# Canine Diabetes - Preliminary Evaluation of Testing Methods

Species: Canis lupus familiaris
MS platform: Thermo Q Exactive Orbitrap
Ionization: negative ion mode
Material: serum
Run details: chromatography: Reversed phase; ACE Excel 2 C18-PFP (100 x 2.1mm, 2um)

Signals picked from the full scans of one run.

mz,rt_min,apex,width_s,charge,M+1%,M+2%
225.0631,7.62,1.1e5,3,-,-,-
155.0462,7.62,9.7e4,80,-,-,-
507.0976,7.62,9.1e4,3,-,-,-
435.1923,7.62,8.5e4,2,-,-,-
323.0413,7.62,8.4e4,3,-,-,-
74.0239,7.62,8.4e4,2,-,-,-
260.1031,7.62,7.5e4,2,-,-,-
247.0717,7.62,7.2e4,2,-,-,-
278.1060,7.62,7.2e4,2,-,-,-
148.0516,7.62,7.1e4,70,-,-,-
210.9719,7.62,7.0e4,3,-,-,-
658.2459,7.62,6.9e4,2,1,68,-
133.0143,7.63,3.8e5,2,-,-,-
116.0503,7.63,3.3e5,2,-,-,-
494.1437,7.63,2.2e5,2,1,38,-
252.1066,7.63,1.8e5,2,1,22,-
201.0671,7.63,1.5e5,2,-,-,-
187.0613,7.63,1.4e5,3,-,-,-
279.0987,7.63,1.2e5,2,1,20,-
665.1823,7.63,1.0e5,2,1,40,-
500.1604,7.63,9.9e4,2,1,36,-
301.0594,7.63,9.0e4,2,-,-,-
94.9805,7.63,7.6e4,3,-,-,-
217.0618,7.63,7.4e4,2,-,-,-
165.0193,7.63,4.2e5,3,1,8,-
497.1410,7.63,2.9e5,2,1,32,-
649.2096,7.63,2.3e5,2,1,44,-
180.9999,7.63,2.1e5,2,-,-,-
132.9951,7.63,1.9e5,2,-,-,-
82.9715,7.63,1.1e5,72,-,-,-
216.9812,7.64,1.6e5,3,-,-,-
347.1102,7.64,1.1e5,2,-,-,-
117.0193,7.64,8.8e4,3,-,-,-
339.0572,7.64,3.2e5,4,-,-,-
175.0250,7.64,1.0e5,2,-,-,-
136.0403,7.64,9.1e4,2,-,-,-
231.0878,7.64,7.8e4,3,-,-,-
113.0243,7.64,7.7e4,4,-,-,-
329.0291,7.64,7.3e4,4,-,-,-
173.0931,7.64,3.7e5,2,1,7,-
238.0754,7.64,3.1e5,2,1,12,-
130.0874,7.64,2.9e5,2,1,6,-
349.0125,7.64,1.3e5,4,-,-,-
323.0118,7.64,1.2e5,3,-,-,-
210.0884,7.64,1.1e5,2,-,-,-
259.1188,7.64,8.2e4,2,-,-,-
228.0883,7.64,7.9e4,1,-,-,-
339.1661,7.64,7.3e4,1,-,-,-
380.0606,7.64,7.2e4,2,-,-,-
401.0275,7.65,1.0e5,4,-,-,-
372.0934,7.66,3.1e5,2,1,17,-
122.0361,7.66,2.0e5,86,-,-,-
140.0466,7.66,1.1e5,78,-,-,-
202.0720,7.66,9.9e4,4,-,-,-
124.0517,7.66,9.0e4,93,-,-,-
126.0309,7.66,7.5e4,80,-,-,-
260.9896,7.67,1.8e5,2,1,11,-
324.0100,7.68,1.5e5,2,-,-,-
261.0072,7.68,1.3e5,2,1,11,-
190.0508,7.68,5.0e5,2,1,13,-
317.9930,7.68,2.9e5,2,1,13,-
245.9938,7.68,2.7e5,3,1,10,33
226.0276,7.68,2.5e5,2,1,10,35
216.0298,7.68,1.1e5,3,-,-,-
399.0596,7.68,1.0e5,2,1,18,-
377.0777,7.68,8.6e4,2,1,20,-
385.9806,7.68,8.3e4,2,1,18,-
300.0124,7.69,7.5e4,3,-,-,-
198.9363,7.69,1.0e5,52,-,-,-
245.1029,7.69,8.0e4,2,-,-,-
230.9557,7.69,7.7e4,15,-,-,-
262.1275,7.70,7.3e4,2,1,19,-
227.9972,7.70,7.0e4,2,-,-,-
291.0964,7.70,7.0e4,2,-,-,-
259.1083,7.70,2.5e5,2,1,15,-
138.0561,7.71,1.9e5,2,-,-,-
127.0402,7.71,1.1e5,3,-,-,-
182.0459,7.71,1.1e5,2,-,-,-
184.0616,7.71,1.1e5,2,-,-,-
98.0245,7.73,1.4e5,47,-,-,-
249.0879,7.74,2.7e5,2,1,15,-
240.0853,7.74,7.0e4,2,-,-,-
292.0860,7.75,3.9e5,2,1,12,6
293.1140,7.75,4.6e5,2,1,16,-
315.0962,7.75,6.8e4,2,-,-,-
362.0915,7.76,7.7e4,2,-,-,-
279.9895,7.76,8.6e4,3,-,-,-
146.9611,7.79,2.3e5,141,-,-,-
293.1260,7.79,6.8e4,2,-,-,-
318.0651,7.79,9.2e4,2,1,13,-
199.0590,7.80,7.3e4,3,-,-,-
235.0256,7.81,3.1e5,3,1,8,-
270.9893,7.82,1.4e5,3,1,12,-
296.9959,7.82,9.7e4,3,1,10,-
173.0930,7.82,4.3e5,2,1,7,-
130.0874,7.82,3.9e5,2,1,7,-
371.0981,7.82,1.9e5,2,1,20,-
231.0333,7.82,8.4e4,2,1,11,-
79.9565,7.82,8.1e4,3,-,-,-
137.0244,7.82,7.7e4,2,-,-,-
224.9969,7.82,6.9e4,4,-,-,-
270.0077,7.82,6.9e4,3,-,-,-
211.0611,7.83,3.0e5,2,1,11,-
305.0335,7.84,5.8e5,2,1,12,4
181.0495,7.84,7.3e4,3,-,-,-
201.0769,7.84,7.0e4,5,-,-,-
202.0721,7.84,2.9e5,3,1,8,-
92.0250,7.87,1.5e5,12,1,6,-
282.9892,7.88,1.1e5,3,1,10,-
226.0698,7.88,8.1e4,2,-,-,-
183.0662,7.88,1.9e5,2,-,-,-
170.0823,7.88,1.2e5,2,1,9,-
188.1291,7.88,6.8e4,2,-,-,-
169.0507,7.90,6.9e4,2,-,-,-
229.9585,7.91,4.3e5,3,-,-,-
274.0332,7.92,9.4e4,2,1,16,-
341.0875,7.92,1.4e5,2,1,21,-
243.1713,7.93,7.0e4,2,1,17,-
92.0250,7.93,1.4e5,5,-,-,-
178.0509,7.94,2.4e5,2,-,-,-
127.0765,7.94,8.6e4,2,-,-,-
171.0664,7.95,7.7e4,2,-,-,-
282.9892,7.95,2.8e5,3,-,-,-
260.0232,7.95,1.3e5,3,-,-,-
263.1035,7.96,5.0e5,2,1,15,-
239.0559,7.96,1.5e5,2,1,15,-
180.9731,7.97,4.9e5,141,-,-,-
248.0961,7.97,8.9e4,3,1,14,-
164.8361,7.97,2.1e5,9,-,-,-
92.0250,7.97,1.3e5,1,-,-,-
245.0124,7.97,7.4e4,3,-,-,-
245.1293,7.97,4.9e5,2,1,15,-
291.1348,7.97,2.4e5,2,1,16,-
142.0661,7.97,1.6e5,2,1,19,-
303.0809,7.98,2.0e5,2,1,31,-
162.0231,7.98,1.1e5,2,-,-,-
230.9967,7.98,5.0e5,3,1,9,5
222.0261,7.98,2.5e5,2,1,8,10
261.0878,7.99,5.5e5,2,1,15,-
189.0299,7.99,1.8e5,2,-,-,-
261.0284,7.99,1.8e5,2,1,9,-
153.0557,7.99,1.4e5,2,-,-,-
267.0460,7.99,9.2e4,2,-,-,-
377.1462,7.99,1.1e5,2,1,17,-
421.1364,7.99,9.5e4,2,1,24,-
227.1288,8.00,7.1e4,2,-,-,-
227.9971,8.01,1.1e5,3,1,11,-
224.0023,8.01,1.0e5,2,-,-,-
241.1081,8.02,1.0e5,5,1,15,-
218.9968,8.03,2.1e5,3,1,8,4
181.0506,8.03,2.1e5,2,-,-,-
273.0914,8.03,1.7e5,2,1,15,-
187.0070,8.03,1.1e5,3,1,10,-
297.0049,8.04,2.5e5,3,1,11,4
226.0874,8.04,2.5e5,2,1,17,-
240.0853,8.05,2.1e5,2,1,11,-
308.0765,8.05,8.0e4,2,-,-,-
130.0874,8.05,7.6e4,2,-,-,-
92.0250,8.05,1.5e5,14,-,-,-
241.1195,8.06,1.2e5,2,1,12,-
291.9412,8.07,8.4e4,3,-,-,-
304.0859,8.08,1.2e5,3,1,13,7
244.1089,8.08,8.1e4,2,1,14,-
197.9632,8.09,8.2e4,25,-,-,-
226.0697,8.10,2.7e5,2,1,11,-
164.1023,8.10,1.2e5,2,-,-,-
216.0408,8.10,8.8e4,2,-,-,-
286.0889,8.11,1.4e5,2,1,16,-
351.0570,8.11,1.4e5,2,1,19,-
345.0402,8.11,2.0e5,2,1,17,-
167.0385,8.11,1.6e5,3,-,-,-
251.0591,8.11,1.5e5,2,1,13,34
127.0765,8.11,1.1e5,2,-,-,-
431.1722,8.11,1.1e5,1,1,31,-
261.0879,8.11,1.0e5,2,1,23,-
263.0051,8.11,1.0e5,2,-,-,-
413.0277,8.11,7.3e4,2,1,17,-
179.0562,8.11,3.7e5,1,-,-,-
89.0240,8.11,2.6e5,126,-,-,-
225.0617,8.11,2.2e5,1,-,-,-
180.8996,8.11,1.7e5,51,-,-,-
145.0619,8.11,1.5e5,1,-,-,-
361.0129,8.11,1.2e5,2,1,19,-
171.0664,8.11,1.2e5,2,-,-,-
217.0297,8.11,1.0e5,1,-,-,-
180.0666,8.11,9.4e4,2,1,13,-
119.0361,8.11,9.3e4,1,-,-,-
320.8862,8.11,8.2e4,50,-,-,-
136.9098,8.11,8.0e4,50,-,-,-
154.9742,8.11,7.7e4,168,-,-,-
129.9758,8.12,1.0e5,23,-,-,-
119.9470,8.12,1.0e5,24,-,-,-
92.9276,8.12,8.0e4,36,-,-,-
153.0193,8.13,1.3e5,2,-,-,-
215.0921,8.15,1.4e5,3,1,11,-
242.9967,8.15,1.2e5,3,-,-,-
135.0452,8.15,1.1e5,3,-,-,-
201.1132,8.16,1.9e5,2,1,12,-
215.0324,8.16,1.7e5,1,-,-,-
306.1016,8.17,3.2e5,2,1,14,5
745.8421,8.18,1.9e5,2,2,71,-
277.0021,8.20,8.6e4,4,-,-,-
185.0278,8.20,1.7e5,4,1,11,-
215.0922,8.21,9.6e4,2,1,12,-
232.0438,8.22,7.9e4,2,1,15,-
92.0250,8.22,1.4e5,2,-,-,-
260.0597,8.22,9.5e4,2,-,-,-
230.0562,8.23,2.3e5,2,1,9,30
79.9565,8.23,2.1e5,1,-,-,-
208.0747,8.23,1.8e5,2,-,-,-
308.0728,8.23,1.6e5,2,1,10,-
457.2080,8.23,1.0e5,2,1,21,-
345.2029,8.23,7.3e4,1,-,-,-
130.0874,8.24,5.1e5,2,1,7,-
302.0556,8.24,2.9e5,2,1,11,-
296.9073,8.24,8.4e4,3,1,10,93
370.0428,8.24,7.2e4,2,-,-,-
232.1168,8.24,2.6e5,2,1,17,-
407.0893,8.24,1.1e5,2,1,18,-
261.1241,8.25,1.1e5,2,-,-,-
145.0869,8.25,1.0e5,3,-,-,-
273.0074,8.25,4.4e5,3,1,12,3
210.9943,8.25,1.2e5,5,-,-,-
132.0448,8.25,1.0e5,3,-,-,-
357.9327,8.25,7.3e4,4,-,-,-
79.9566,8.26,3.3e5,3,-,-,-
347.9768,8.26,3.1e5,4,1,13,5
296.9797,8.26,1.4e5,4,-,-,-
409.9475,8.26,1.1e5,4,1,14,-
323.9796,8.26,7.0e4,3,-,-,-
446.9938,8.26,4.7e5,3,1,20,10
341.9599,8.26,3.8e5,4,1,12,6
269.9608,8.26,3.7e5,4,1,11,34
231.0329,8.26,2.4e5,3,1,11,-
425.0118,8.26,9.8e4,3,-,-,-
188.0933,8.26,9.7e4,2,-,-,-
164.8361,8.27,4.7e5,4,1,2,-
306.1014,8.27,2.1e5,2,1,15,8
74.0238,8.27,1.4e5,1,-,-,-
172.8677,8.27,1.1e5,5,-,-,-
170.8334,8.27,1.0e5,4,-,-,-
427.0579,8.27,9.7e4,2,1,26,-
158.8467,8.27,9.7e4,3,-,-,-
322.0243,8.27,1.9e5,2,1,13,-
228.0432,8.27,1.7e5,2,1,14,27
250.0252,8.27,1.4e5,2,-,-,-
328.0409,8.27,9.9e4,2,-,-,-
250.0720,8.29,3.7e5,2,1,16,-
230.1029,8.29,6.9e4,2,-,-,-
170.9443,8.31,8.8e4,14,-,-,-
96.9598,8.31,7.9e4,35,-,-,-
332.1252,8.31,1.1e5,2,1,18,-
93.0074,8.32,1.0e5,12,-,-,-
263.0229,8.33,1.5e5,3,1,11,-
288.0988,8.33,8.8e4,2,1,16,-
247.1185,8.34,2.2e5,2,1,13,-
189.0769,8.35,8.2e4,2,-,-,-
487.3056,8.36,7.2e4,2,1,24,29
213.9638,8.36,1.5e5,4,-,-,-
232.9145,8.36,1.0e5,51,-,-,-
171.0664,8.37,9.2e4,2,-,-,-
308.1172,8.38,1.8e5,2,1,13,-
159.0664,8.38,8.9e4,3,1,8,-
119.9470,8.41,1.1e5,13,-,-,-
92.9276,8.41,7.8e4,13,-,-,-
129.9758,8.42,1.1e5,13,-,-,-
207.0774,8.43,1.5e5,2,1,10,-
164.0718,8.43,1.0e5,2,-,-,-
202.1085,8.43,9.2e4,2,1,12,-
217.1079,8.43,8.1e4,3,-,-,-
197.9632,8.43,7.6e4,14,-,-,-
302.1145,8.44,1.9e5,2,1,15,-
258.0382,8.45,9.2e4,2,1,13,-
187.0975,8.45,6.9e4,8,-,-,-
75.0267,8.45,2.7e5,2,-,-,-
334.0277,8.45,2.4e5,2,1,12,5
262.0283,8.45,1.9e5,2,1,8,37
84.0449,8.45,1.5e5,2,-,-,-
340.0447,8.45,1.3e5,2,1,11,-
220.0648,8.45,9.9e4,2,1,19,-
240.0467,8.45,7.1e4,2,-,-,-
215.0923,8.45,7.0e4,2,-,-,-
402.0151,8.45,7.0e4,2,1,12,-
279.0178,8.46,4.0e5,3,1,12,-
243.9741,8.46,3.2e5,3,1,8,10
353.0601,8.46,8.0e4,2,1,21,-
307.1397,8.48,1.7e5,2,1,14,-
186.1136,8.49,6.8e4,2,-,-,-
230.0127,8.49,2.8e5,3,1,8,-
233.0431,8.49,1.7e5,2,1,12,-
336.0522,8.49,1.0e5,2,1,15,-
172.0980,8.50,1.7e5,2,1,8,-
361.2232,8.50,1.5e5,2,1,24,-
170.8709,8.50,2.4e5,1,-,-,-
172.8679,8.50,1.6e5,2,-,-,-
128.8781,8.50,7.7e4,2,-,-,-
172.8305,8.50,7.0e4,3,-,-,-
164.8361,8.50,5.8e5,3,-,-,-
71.0130,8.50,1.2e5,1,-,-,-
158.8468,8.50,1.2e5,3,-,-,-
290.0411,8.51,4.9e5,3,1,11,30
384.0226,8.51,2.4e5,3,1,12,-
344.0592,8.51,9.5e4,2,-,-,-
549.1253,8.51,9.2e4,2,1,26,-
525.1017,8.51,7.3e4,2,-,-,-
114.0195,8.52,6.0e5,2,1,5,-
322.0517,8.52,4.6e5,2,1,12,-
362.0405,8.52,1.7e5,2,1,18,-
257.9340,8.52,1.7e5,2,1,6,-
71.0131,8.52,1.4e5,1,-,-,-
509.1359,8.52,1.3e5,2,1,23,-
241.9615,8.52,9.0e4,2,-,-,-
157.0870,8.52,1.6e5,2,-,-,-
332.0081,8.52,7.9e4,2,-,-,-
306.0069,8.52,7.0e4,2,-,-,-
312.0237,8.52,9.3e4,3,-,-,-
170.8334,8.53,9.5e4,3,-,-,-
126.8811,8.53,1.3e5,1,-,-,-
309.1011,8.53,2.8e5,3,1,18,-
300.0977,8.54,7.4e4,2,1,17,-
221.9632,8.54,1.0e5,3,-,-,-
127.0499,8.55,8.0e4,2,-,-,-
107.0501,8.55,2.8e5,2,1,10,-
145.0870,8.55,9.1e4,4,1,11,-
219.0274,8.56,1.1e5,2,1,10,-
195.0638,8.56,4.6e5,2,1,8,-
257.0343,8.56,1.3e5,2,1,13,-
263.0512,8.56,7.8e4,2,1,11,-
318.1015,8.56,8.1e4,2,-,-,-
175.0974,8.57,1.4e5,8,1,11,-
98.0245,8.57,9.5e4,6,-,-,-
92.9276,8.57,7.6e4,13,-,-,-
164.9570,8.58,1.2e5,141,-,-,-
193.0352,8.58,9.9e4,2,-,-,-
261.0911,8.59,1.0e5,2,1,12,-
249.0879,8.60,6.2e5,2,1,12,2
232.0283,8.60,2.7e5,3,-,-,-
166.0509,8.60,1.6e5,2,1,9,-
283.1185,8.61,4.4e5,4,1,17,2
375.1112,8.61,1.4e5,3,1,18,-
309.1013,8.63,1.0e5,3,1,16,-
277.0327,8.63,7.6e4,2,1,12,-
361.2231,8.64,2.3e5,2,1,22,-
98.0245,8.64,8.6e4,5,-,-,-
166.9243,8.66,2.1e5,140,-,-,-
260.0538,8.66,9.3e4,2,1,13,-
198.0866,8.67,8.1e4,2,-,-,-
244.9655,8.67,7.3e4,4,-,-,-
254.9944,8.68,2.4e5,4,1,8,4
107.0494,8.68,1.0e5,4,-,-,-
304.9139,8.69,1.4e5,140,-,-,-
310.9309,8.69,1.3e5,88,1,7,-
346.0964,8.69,9.3e4,2,1,15,-
244.1188,8.70,7.3e4,2,-,-,-
199.0974,8.70,9.2e4,2,1,11,-
194.0820,8.70,9.2e4,2,1,10,-
361.2231,8.71,5.5e5,3,1,20,3
193.0352,8.71,2.2e5,2,1,6,-
226.0179,8.72,4.1e5,4,1,11,2
185.0818,8.72,1.4e5,2,1,8,-
190.0509,8.72,3.3e5,3,1,12,-
172.0405,8.72,2.4e5,3,1,10,-
428.0920,8.73,1.1e5,2,1,24,-
215.0326,8.73,9.3e4,3,-,-,-
233.0430,8.73,3.4e5,2,1,10,-
217.1080,8.73,2.0e5,2,1,12,-
295.0135,8.73,8.3e4,2,1,13,-
261.1340,8.73,7.2e4,2,-,-,-
157.0871,8.73,1.1e5,4,1,10,-
147.0452,8.73,8.5e4,2,-,-,-
223.0142,8.73,8.3e4,2,1,13,31
79.9564,8.75,1.2e5,2,-,-,-
127.0765,8.75,8.3e4,4,-,-,-
239.0538,8.75,7.5e4,4,1,7,-
93.0075,8.76,1.1e5,11,-,-,-
182.9885,8.76,3.2e5,23,1,4,-
228.9938,8.76,9.0e4,21,-,-,-
258.9811,8.76,2.5e5,4,1,10,36
336.9974,8.76,1.8e5,3,1,12,-
425.0346,8.76,1.0e5,2,1,18,-
398.9678,8.76,7.3e4,4,-,-,-
96.9592,8.77,2.7e5,4,-,-,-
79.9565,8.77,1.5e5,2,-,-,-
286.0002,8.77,1.4e5,3,-,-,-
330.9805,8.77,2.7e5,3,1,12,5
274.0696,8.78,1.6e5,2,1,13,-
185.0720,8.78,1.1e5,3,1,13,-
530.2793,8.78,1.0e5,2,1,44,7
346.0962,8.78,8.2e4,2,1,16,-
279.0443,8.79,2.4e5,3,1,19,6
317.1138,8.80,1.4e5,2,1,15,-
98.0244,8.80,8.8e4,8,-,-,-
130.0510,8.82,7.8e4,2,-,-,-
241.1081,8.82,7.3e4,2,1,9,-
347.1348,8.82,6.8e4,2,1,18,-
192.0666,8.85,7.7e4,2,-,-,-
200.1292,8.86,2.2e5,2,1,10,-
92.9276,8.86,7.9e4,10,-,-,-
299.0648,8.87,2.4e5,2,1,15,-
207.0121,8.87,2.3e5,4,1,11,5
